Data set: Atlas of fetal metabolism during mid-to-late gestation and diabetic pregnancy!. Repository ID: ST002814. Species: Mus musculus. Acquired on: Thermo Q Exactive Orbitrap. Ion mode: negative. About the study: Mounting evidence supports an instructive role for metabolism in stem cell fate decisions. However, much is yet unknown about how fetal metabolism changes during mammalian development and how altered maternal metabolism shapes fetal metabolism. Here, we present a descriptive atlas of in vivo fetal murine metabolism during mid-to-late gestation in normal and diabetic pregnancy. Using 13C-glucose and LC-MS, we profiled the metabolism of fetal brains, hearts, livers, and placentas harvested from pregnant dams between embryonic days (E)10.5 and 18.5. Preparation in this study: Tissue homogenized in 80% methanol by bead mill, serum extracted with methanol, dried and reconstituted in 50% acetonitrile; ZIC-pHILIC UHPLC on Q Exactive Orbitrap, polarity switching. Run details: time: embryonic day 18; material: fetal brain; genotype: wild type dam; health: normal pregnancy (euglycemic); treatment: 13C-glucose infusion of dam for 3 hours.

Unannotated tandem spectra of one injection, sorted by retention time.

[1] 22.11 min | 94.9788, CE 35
ProductMz	rel_int
76.9682	1000
94.9787	832

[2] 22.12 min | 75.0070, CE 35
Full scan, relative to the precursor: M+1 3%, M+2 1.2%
ProductMz	rel_int
51.8750	22
71.3733	18
72.9913	29
75.0070	1000

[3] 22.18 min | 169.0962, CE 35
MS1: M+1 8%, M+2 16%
ProductMz	rel_int
71.0120	97
94.9912	134
125.0951	120
142.1212	69
169.0961	1000

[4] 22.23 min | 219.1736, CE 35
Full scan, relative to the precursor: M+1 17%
ProductMz	rel_int
78.9572	5
200.9012	6
219.1736	1000

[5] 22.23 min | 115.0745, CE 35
ProductMz	rel_int
57.9276	61
59.0121	137
68.9940	113
71.0121	1000
71.0485	227
74.9921	308
115.0745	925

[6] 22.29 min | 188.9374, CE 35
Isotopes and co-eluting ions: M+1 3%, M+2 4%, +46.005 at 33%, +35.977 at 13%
ProductMz	rel_int
56.9942	635
59.9835	119
60.9735	47
74.9921	76
83.0486	67
114.9630	100
115.9394	47
148.9602	250
162.9581	48
182.8690	48
188.9373	1000

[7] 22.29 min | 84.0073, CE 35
ProductMz	rel_int
58.3759	882
58.6426	794
62.9048	874
76.7339	931
78.5706	1000

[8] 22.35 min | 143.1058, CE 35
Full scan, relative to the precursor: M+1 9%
ProductMz	rel_int
57.9126	23
74.9925	33
76.9895	302
78.9897	29
78.9983	51
99.0428	55
99.0798	44
99.9237	125
103.0862	27
143.1055	1000

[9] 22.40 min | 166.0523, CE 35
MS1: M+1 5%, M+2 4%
ProductMz	rel_int
68.9940	71
79.9555	365
80.9633	30
122.9655	34
140.9760	19
166.0523	1000

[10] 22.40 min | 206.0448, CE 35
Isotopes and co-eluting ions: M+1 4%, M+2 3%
ProductMz	rel_int
56.9941	44
74.9920	87
79.9556	55
166.0523	1000
188.9379	64

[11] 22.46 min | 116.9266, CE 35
ProductMz	rel_int
59.0122	34
60.9914	301
72.9680	139
73.0277	215
74.9919	44
99.0069	28
99.9239	148
116.9266	1000

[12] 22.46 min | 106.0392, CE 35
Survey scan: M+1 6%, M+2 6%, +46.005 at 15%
ProductMz	rel_int
55.9409	54
64.0178	69
65.0129	112
87.9237	185
106.0392	1000

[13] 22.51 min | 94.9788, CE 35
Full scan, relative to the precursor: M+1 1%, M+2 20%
ProductMz	rel_int
76.9682	1000
94.9788	826

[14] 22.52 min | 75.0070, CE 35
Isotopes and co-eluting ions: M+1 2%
ProductMz	rel_int
50.7562	16
63.5130	20
68.6603	20
71.5023	18
72.9914	51
75.0070	1000

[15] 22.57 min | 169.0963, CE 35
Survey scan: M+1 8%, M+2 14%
ProductMz	rel_int
71.0118	59
94.9912	55
125.0952	141
142.1221	83
169.0963	1000

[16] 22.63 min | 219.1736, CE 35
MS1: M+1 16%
ProductMz	rel_int
78.9574	5
219.1736	1000

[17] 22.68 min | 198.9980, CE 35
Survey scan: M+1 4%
ProductMz	rel_int
58.9923	245
68.9940	259
74.9919	40
78.9572	88
128.9949	1000
146.9858	141
154.9582	89
172.9753	48

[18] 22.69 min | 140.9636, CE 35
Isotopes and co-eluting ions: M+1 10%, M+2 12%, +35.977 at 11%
ProductMz	rel_int
74.9920	1000
75.9926	64

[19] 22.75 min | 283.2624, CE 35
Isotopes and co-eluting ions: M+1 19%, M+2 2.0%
ProductMz	rel_int
166.0523	10
283.2623	1000

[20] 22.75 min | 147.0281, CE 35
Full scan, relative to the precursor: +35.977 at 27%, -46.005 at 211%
ProductMz	rel_int
61.9865	555
67.8808	559
87.0073	675
110.0303	651
147.0276	1000

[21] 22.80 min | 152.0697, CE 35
ProductMz	rel_int
50.0026	342
71.1032	373
78.9570	1000
122.0351	496

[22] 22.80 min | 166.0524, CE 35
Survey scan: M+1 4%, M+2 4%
ProductMz	rel_int
68.9940	54
79.9555	363
80.9633	28
122.9657	28
140.9761	17
166.0523	1000

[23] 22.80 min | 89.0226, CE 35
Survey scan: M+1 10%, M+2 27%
ProductMz	rel_int
59.0121	29
71.0123	26
72.9915	33
73.0099	26
89.0225	1000

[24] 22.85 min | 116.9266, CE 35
ProductMz	rel_int
57.0596	8
59.0121	13
60.9914	201
65.0922	8
72.9680	73
73.0277	87
74.9923	13
77.9920	11
99.9238	183
116.9266	1000

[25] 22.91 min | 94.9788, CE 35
ProductMz	rel_int
76.9682	1000
94.9787	638

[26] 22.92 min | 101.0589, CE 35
ProductMz	rel_int
56.9942	1000
60.9914	640
99.0408	50
101.0589	737

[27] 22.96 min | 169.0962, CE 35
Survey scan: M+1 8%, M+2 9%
ProductMz	rel_int
50.9227	31
71.0121	72
81.9512	56
103.0203	40
104.8666	39
125.0953	78
169.0962	1000

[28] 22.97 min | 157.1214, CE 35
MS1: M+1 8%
ProductMz	rel_int
73.1030	18
74.9920	30
90.9695	338
97.0639	23
113.0591	66
117.1430	19
134.9711	40
157.1214	1000

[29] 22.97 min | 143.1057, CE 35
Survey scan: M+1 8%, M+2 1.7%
ProductMz	rel_int
76.9895	70
78.9981	73
99.0430	75
99.9238	215
143.1057	1000

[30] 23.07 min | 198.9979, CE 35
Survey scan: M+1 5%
ProductMz	rel_int
58.9922	193
68.9940	278
128.9949	1000
146.9857	154
154.9579	45
